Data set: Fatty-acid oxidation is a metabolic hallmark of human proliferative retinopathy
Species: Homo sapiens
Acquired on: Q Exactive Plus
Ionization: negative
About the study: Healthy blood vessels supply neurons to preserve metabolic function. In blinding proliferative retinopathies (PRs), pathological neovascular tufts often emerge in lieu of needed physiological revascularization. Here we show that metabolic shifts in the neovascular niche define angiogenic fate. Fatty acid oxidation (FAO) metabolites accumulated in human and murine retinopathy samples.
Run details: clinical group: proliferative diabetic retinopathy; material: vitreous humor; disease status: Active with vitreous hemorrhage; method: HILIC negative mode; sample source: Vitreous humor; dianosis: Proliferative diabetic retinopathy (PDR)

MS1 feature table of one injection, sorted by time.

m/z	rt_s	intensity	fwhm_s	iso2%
161.046	250	3.4e5	3	-
164.836	250	3.3e5	12	-
130.996	250	2.9e5	7	-
147.030	250	2.6e5	3	-
135.895	250	2.2e5	2	-
316.890	250	2.1e5	2	-
292.845	250	2.0e5	3	-
265.093	250	2.0e5	3	-
290.088	250	1.9e5	2	-
419.210	250	1.6e5	11	-
174.041	250	1.5e5	3	-
529.294	250	1.4e5	7	-
86.000	250	1.4e5	5	-
101.024	250	1.0e6	3	-
204.088	250	6.3e5	3	-
193.072	250	4.7e5	2	-
71.014	250	3.0e5	3	-
274.052	250	2.7e5	6	-
130.023	250	2.6e5	4	-
155.046	250	2.2e5	2	-
146.082	250	2.2e5	2	-
314.893	250	2.1e5	3	-
158.046	250	1.8e5	3	-
132.868	250	1.8e5	8	-
290.848	250	1.7e5	3	-
169.834	250	1.5e5	2	-
100.040	250	1.4e5	1	-
167.837	250	1.3e5	2	-
345.089	250	1.9e5	5	-
256.934	250	3.2e5	3	-
212.066	250	2.8e5	3	-
234.887	250	1.9e5	3	-
94.981	251	7.8e5	2	-
155.002	251	6.5e5	2	-
338.938	251	3.1e5	3	-
213.074	251	2.4e5	2	-
258.931	251	2.2e5	3	-
174.931	251	2.2e5	3	-
212.928	251	2.1e5	1	-
176.928	251	1.3e5	4	-
286.912	251	1.7e6	1	-
85.029	251	5.0e5	3	-
174.955	251	4.2e5	2	-
166.051	251	3.5e5	3	-
282.976	251	2.9e5	4	-
200.973	251	2.8e5	4	-
341.031	251	2.0e5	1	-
364.979	251	1.9e5	3	-
94.981	251	1.3e6	6	-
154.947	251	1.2e6	1	-
173.958	251	5.3e5	1	-
115.040	251	5.2e5	7	-
339.034	251	3.7e5	11	-
187.973	251	3.6e5	1	-
246.940	251	2.7e5	1	-
196.994	251	2.4e5	1	-
198.976	251	7.1e5	4	-
285.047	251	6.3e5	2	-
253.021	251	5.3e5	2	-
301.096	251	5.2e5	1	-
141.009	251	5.1e5	5	-
168.963	251	3.9e5	2	-
258.044	251	2.6e5	3	-
340.935	251	2.2e5	3	-
188.970	251	1.9e5	2	-
514.303	251	1.6e5	2	-
232.028	251	1.4e5	2	-
296.927	251	1.4e5	3	-
291.021	252	8.1e5	3	31
362.982	252	6.3e5	4	-
315.112	252	3.0e5	2	-
444.985	252	2.5e5	3	-
275.072	252	1.6e5	3	-
267.036	252	1.4e5	1	-
487.284	252	1.2e6	3	-
280.979	252	8.1e5	4	-
541.338	252	3.3e5	3	-
320.972	252	2.7e5	3	-
529.294	252	1.7e5	2	-
156.965	252	1.6e5	3	-
418.226	252	1.4e5	3	-
402.975	252	1.4e5	3	-
141.011	252	1.2e6	4	-
503.279	252	5.0e5	3	-
141.007	252	2.5e5	6	-
460.237	252	1.6e5	2	-
458.258	252	1.6e5	1	-
474.252	252	1.5e5	2	-
461.268	253	8.8e5	3	38
489.282	253	4.8e5	4	-
517.294	253	4.5e5	3	33
501.299	253	4.1e5	3	33
475.284	253	3.7e5	2	-
142.023	253	2.9e5	7	-
488.287	253	2.8e5	3	-
102.957	253	2.3e5	4	-
309.218	253	2.2e5	2	-
489.263	253	1.8e5	2	-
100.934	253	3.3e5	21	-
505.276	253	1.8e5	2	-
143.021	253	1.7e6	10	-
504.281	253	1.9e5	2	-
225.024	253	1.5e5	2	-
555.356	253	1.4e5	3	-
307.028	253	1.6e5	5	-
175.034	254	1.5e5	3	-
181.010	254	1.4e6	24	-
177.040	254	1.1e6	4	-
535.328	254	1.9e5	15	-
317.021	254	1.4e5	4	-
469.030	255	1.2e6	11	-
171.028	255	1.2e6	9	-
345.016	255	1.2e6	16	-
209.004	255	4.2e5	13	-
212.086	255	3.6e5	221	-
291.008	255	3.5e5	17	-
508.317	255	2.8e5	20	-
691.388	255	2.6e5	11	-
175.051	255	2.5e5	7	-
303.005	255	2.0e5	4	-
235.017	255	1.5e5	2	-
85.027	255	1.9e5	2	-
209.073	255	1.7e5	2	-
633.038	255	1.7e5	3	-
174.955	255	1.5e5	2	-
347.212	255	1.5e5	2	-
135.030	255	1.7e6	1	-
263.012	255	1.2e6	17	-
425.292	255	7.2e5	29	-
509.022	255	2.2e5	13	-
214.079	255	1.9e5	9	-
525.344	255	1.0e6	19	-
306.027	255	7.3e5	16	-
467.302	255	6.0e5	30	-
137.036	255	2.5e5	4	-
527.323	255	2.2e5	11	-
509.313	255	2.1e5	10	-
173.057	255	1.5e5	3	-
389.031	255	1.4e5	2	-
235.040	256	4.1e5	7	-
481.318	256	4.1e5	17	-
499.329	256	3.5e5	12	-
175.035	256	2.4e5	4	-
306.149	256	1.8e5	10	-
383.234	256	1.4e5	3	-
131.035	256	1.4e5	5	-
551.032	256	4.3e5	11	-
277.028	256	3.4e5	15	-
246.981	256	2.4e5	4	-
485.313	256	1.2e6	30	-
482.302	256	2.8e5	12	-
470.033	256	1.8e5	5	-
392.234	256	1.4e5	3	-
464.310	256	1.4e5	5	-
143.032	256	1.6e5	6	-
219.077	256	1.6e5	3	-
196.073	257	1.1e6	5	-
551.359	257	2.7e5	14	-
214.034	257	1.4e5	4	-
373.011	257	2.5e5	13	-
480.286	257	1.5e5	5	-
328.985	257	1.4e5	5	-
568.387	257	1.4e5	6	-
132.030	257	1.2e6	3	-
257.046	257	7.1e5	31	-
364.239	257	6.1e5	30	-
427.019	257	5.2e5	15	-
617.350	257	2.7e5	14	-
235.112	257	2.7e5	19	-
141.028	257	2.6e5	12	-
283.264	257	2.3e5	2	-
209.074	257	2.1e5	11	-
619.348	257	1.5e5	2	-
133.051	258	3.2e5	5	-
442.271	258	2.2e5	14	-
410.988	258	1.9e5	3	-
195.025	258	1.8e5	6	-
235.018	258	1.5e5	2	-
136.033	258	9.2e5	2	-
476.339	258	3.4e5	29	-
637.358	258	1.4e5	2	-
94.981	258	1.3e6	2	-
119.017	258	8.3e5	9	-
231.049	258	1.8e5	5	-
114.020	258	3.2e5	5	-
201.038	258	2.6e5	6	-
283.082	258	1.5e5	3	-
203.018	259	2.2e5	5	-
359.032	259	1.8e5	10	-
141.024	259	1.2e6	3	-
599.381	259	2.3e5	22	-
105.019	259	1.7e6	2	-
512.331	259	9.0e5	29	-
477.323	259	1.4e5	4	-
157.012	260	1.0e6	6	-
117.019	260	2.9e5	5	-
187.023	260	2.0e5	4	-
267.091	260	2.4e5	16	-
553.338	260	1.9e5	7	-
122.022	260	2.5e5	21	-
175.051	260	2.4e5	6	-
289.072	260	1.9e5	1	-
513.329	260	1.6e5	7	-
220.008	260	1.5e5	3	-
141.071	261	1.7e5	19	-
468.304	261	1.4e5	13	-
192.070	261	6.1e5	32	-
365.223	261	5.7e5	30	-
635.360	261	2.5e5	16	-
451.307	261	2.4e5	20	-
438.276	261	1.5e5	4	-
449.292	261	1.0e6	25	-
420.265	261	2.7e5	18	-
495.304	261	2.4e5	19	-
523.328	261	2.4e5	16	-
278.154	261	2.3e5	16	-
191.056	262	1.4e6	5	-
434.300	262	5.5e5	31	-
435.276	262	4.3e5	19	-
439.307	262	2.0e5	3	-
447.276	262	2.0e5	8	-
88.040	262	1.5e5	6	-
515.300	262	1.5e5	2	-
643.364	262	1.4e5	4	-
406.250	262	3.4e5	21	-
197.022	262	3.2e5	3	-
381.010	262	1.9e5	10	-
418.249	262	1.6e5	2	-
498.315	262	1.5e5	4	-
347.212	262	1.5e5	2	-
489.323	262	1.5e5	7	-
141.012	262	1.2e6	5	-
537.343	262	6.8e5	31	-
414.255	262	2.8e5	31	-
431.281	262	2.4e5	9	-
175.035	262	2.4e5	4	-
261.029	262	3.6e5	4	-
261.127	262	1.5e5	3	-
76.970	263	5.2e5	13	-
212.065	263	3.5e5	24	-
94.981	263	1.5e6	5	-
163.025	263	1.4e6	5	-
108.996	263	9.1e5	13	-
174.041	263	4.9e5	5	-
103.004	263	6.9e5	6	-
169.017	263	3.7e5	33	-
195.025	263	1.5e5	2	-
486.316	264	2.9e5	26	-
213.074	264	2.6e5	3	-
461.292	264	2.3e5	13	-
539.323	264	1.6e5	11	-
212.089	264	1.4e5	2	-
463.307	264	5.0e5	20	-
299.117	264	4.6e5	32	-
255.233	264	3.7e5	170	-
475.307	264	3.0e5	25	-
308.099	264	2.9e5	3	-
450.294	264	2.4e5	8	-
494.302	264	9.4e5	31	-
468.286	264	7.4e5	31	-
497.313	264	5.4e5	19	-
117.001	264	3.4e5	15	-
471.297	264	2.6e5	18	-
145.098	264	1.4e6	2	-
448.260	264	1.5e5	10	-
492.286	265	3.0e5	20	-
161.046	265	2.2e5	7	-
94.981	265	1.6e6	3	-
131.083	265	6.6e5	2	-
299.006	265	4.1e5	24	-
131.035	265	1.8e5	3	-
231.049	266	4.3e5	4	-
581.371	266	2.4e5	14	-
510.295	266	1.5e5	3	-
217.033	266	1.2e6	5	-
554.372	266	3.7e5	30	-
432.265	266	2.1e5	16	-
293.049	266	1.4e5	2	-
90.028	266	2.3e5	6	-
71.014	266	1.6e5	6	-
299.036	266	1.6e5	3	-
528.355	266	1.4e5	2	-
141.012	267	9.0e5	3	-
75.009	267	9.0e5	15	-
175.051	267	2.6e5	4	-
228.105	267	1.7e5	6	-
108.996	268	1.1e6	5	-
453.287	269	1.7e5	2	-
155.046	269	1.2e6	5	-
169.012	269	2.8e5	4	-
450.323	269	2.6e5	7	-
539.323	269	1.9e5	7	-
209.073	269	1.7e5	6	-
434.282	269	1.4e5	3	-
459.312	269	3.1e5	29	-
212.067	270	2.8e5	2	-
480.286	270	1.8e5	5	-
249.976	270	1.6e5	5	-
513.307	270	1.6e5	4	-
212.089	270	1.4e5	5	-
227.101	270	1.7e6	8	-
87.009	270	1.2e6	5	-
390.255	270	6.9e5	31	-
357.170	270	3.8e5	8	-
147.041	270	2.4e5	8	-
309.105	270	2.2e5	7	-
199.107	270	2.0e5	6	-
185.091	270	1.9e5	5	-
304.170	270	1.7e5	18	-
489.323	270	1.4e5	2	-
213.086	270	6.7e5	7	-
157.123	270	3.3e5	255	-
378.081	270	1.9e5	4	-
383.234	270	1.5e5	3	-
356.099	271	7.4e5	4	-
181.051	271	4.2e5	6	-
175.037	271	3.2e5	3	-
75.009	271	3.1e5	4	-
83.036	271	1.6e5	2	-
94.981	271	1.7e6	5	-
257.070	271	6.7e5	25	-
117.001	271	3.9e5	18	-
286.105	271	3.1e5	24	-
371.186	271	1.5e5	1	-
191.056	271	1.4e5	4	-
174.059	271	3.9e5	31	-
175.035	271	2.7e5	7	-
494.320	271	2.3e5	25	-
553.338	271	1.6e5	8	-
597.413	272	1.7e5	8	-
187.022	272	2.0e5	4	-
538.346	272	1.8e5	22	-
250.108	273	2.6e5	24	-
100.497	273	2.2e5	27	-
208.069	273	7.5e5	32	-
272.089	273	1.9e5	7	-
513.328	273	1.6e5	1	-
175.051	273	3.2e5	5	-
365.242	273	1.4e5	2	-
142.992	273	1.4e5	5	-
108.996	274	1.3e6	6	-
147.030	274	4.8e5	5	-
495.304	274	2.1e5	4	-
123.012	274	1.9e5	14	-
99.006	274	1.6e6	3	-
277.054	274	2.7e5	6	-
259.013	274	2.9e5	5	-
159.030	274	2.6e5	4	-
301.096	274	2.5e5	11	-
499.328	274	1.7e5	4	-
430.074	275	1.1e6	5	-
76.970	275	9.4e5	9	-
432.265	275	1.8e5	9	-
287.098	275	1.4e5	4	-
96.976	275	1.4e5	3	-
536.360	275	1.4e5	1	-
119.017	275	1.2e6	23	-
408.092	275	4.7e5	5	-
490.094	275	3.2e5	4	-
653.186	275	1.6e5	3	-
246.940	275	1.6e5	2	-
594.080	275	1.5e5	3	-
211.065	275	8.4e5	23	-
129.019	275	4.9e5	7	-
512.076	275	4.1e5	5	-
511.274	275	1.5e5	3	-
601.343	275	1.4e5	4	-
591.337	275	1.4e5	2	-
253.075	275	5.7e5	32	-
212.065	275	3.3e5	7	-
150.056	275	3.1e5	4	-
450.276	275	2.1e5	7	-
675.170	275	2.1e5	3	-
476.291	275	2.0e5	6	-
510.295	275	1.5e5	3	-
493.318	276	8.4e5	29	-
567.356	276	1.4e5	3	-
90.028	276	2.3e5	18	-
116.027	276	2.0e5	17	-
350.076	276	1.5e5	4	-
175.050	277	3.3e5	7	-
212.083	277	3.3e5	39	-
195.059	277	2.0e5	2	-
526.346	277	1.5e5	6	-
424.260	277	1.5e5	2	-
131.083	277	7.0e5	4	-
214.079	277	1.9e5	6	-
99.006	278	1.7e6	1	-
418.249	278	1.6e5	2	-
201.989	278	1.5e5	7	-
141.028	278	1.5e5	5	-
141.001	278	1.4e5	1	-
212.065	278	3.6e5	9	-
205.054	278	3.5e5	19	-
427.019	278	1.7e5	12	-
177.047	279	4.6e5	29	-
489.284	279	1.4e5	6	-
76.970	279	7.3e5	3	-
209.066	279	6.9e5	33	-
225.080	279	4.4e5	31	-
